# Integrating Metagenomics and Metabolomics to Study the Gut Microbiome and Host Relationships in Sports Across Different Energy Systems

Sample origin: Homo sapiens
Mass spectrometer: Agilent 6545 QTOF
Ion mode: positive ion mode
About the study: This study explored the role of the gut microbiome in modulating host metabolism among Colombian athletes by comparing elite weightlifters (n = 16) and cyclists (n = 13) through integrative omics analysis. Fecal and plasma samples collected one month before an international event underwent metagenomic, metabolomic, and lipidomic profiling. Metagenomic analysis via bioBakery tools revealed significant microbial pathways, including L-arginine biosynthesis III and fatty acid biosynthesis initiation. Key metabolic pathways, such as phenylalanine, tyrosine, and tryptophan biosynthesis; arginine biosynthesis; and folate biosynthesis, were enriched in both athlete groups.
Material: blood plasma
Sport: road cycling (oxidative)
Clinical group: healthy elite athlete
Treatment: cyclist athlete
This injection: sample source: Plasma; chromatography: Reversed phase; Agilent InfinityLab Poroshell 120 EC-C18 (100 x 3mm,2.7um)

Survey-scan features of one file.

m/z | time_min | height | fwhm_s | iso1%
68.982 | 0.53 | 3.0e4 | 3 | -
216.950 | 0.53 | 1.0e4 | 3 | -
158.928 | 0.55 | 1.2e5 | 3 | -
588.813 | 0.55 | 2.7e4 | 3 | -
604.791 | 0.55 | 2.4e4 | 3 | -
572.836 | 0.55 | 1.4e4 | 4 | -
90.977 | 0.57 | 2.1e4 | 6 | -
158.964 | 0.57 | 1.7e4 | 5 | -
191.077 | 0.57 | 1.4e4 | 3 | -
191.040 | 0.58 | 1.4e4 | 4 | -
112.896 | 0.60 | 8.9e4 | 4 | -
104.107 | 0.60 | 6.0e4 | 5 | -
114.893 | 0.60 | 3.7e4 | 4 | -
403.008 | 0.60 | 3.6e4 | 4 | -
418.982 | 0.60 | 2.7e4 | 4 | -
460.966 | 0.60 | 1.5e4 | 4 | -
162.113 | 0.62 | 2.6e5 | 4 | 8
359.044 | 0.62 | 7.5e4 | 3 | 12
381.026 | 0.62 | 5.0e4 | 4 | -
375.018 | 0.62 | 4.4e4 | 4 | -
102.092 | 0.62 | 2.8e4 | 4 | -
203.053 | 0.62 | 1.7e4 | 4 | -
390.992 | 0.62 | 1.3e4 | 6 | -
315.081 | 0.63 | 1.0e6 | 6 | 13
144.102 | 0.63 | 2.7e5 | 4 | 7
337.062 | 0.63 | 2.0e5 | 4 | 12
118.086 | 0.63 | 9.9e4 | 4 | -
353.036 | 0.63 | 8.1e4 | 4 | 11
629.153 | 0.63 | 7.1e4 | 3 | 22
331.054 | 0.63 | 6.1e4 | 5 | 11
103.039 | 0.63 | 3.0e4 | 4 | -
182.042 | 0.63 | 2.0e4 | 4 | 10
667.108 | 0.63 | 2.0e4 | 3 | -
257.075 | 0.63 | 1.8e4 | 4 | -
943.225 | 0.63 | 1.6e4 | 3 | -
316.117 | 0.63 | 1.3e4 | 4 | -
204.124 | 0.65 | 8.8e4 | 4 | 10
645.126 | 0.65 | 1.7e4 | 4 | 27
229.155 | 0.65 | 1.2e4 | 5 | -
169.036 | 0.65 | 1.2e4 | 3 | -
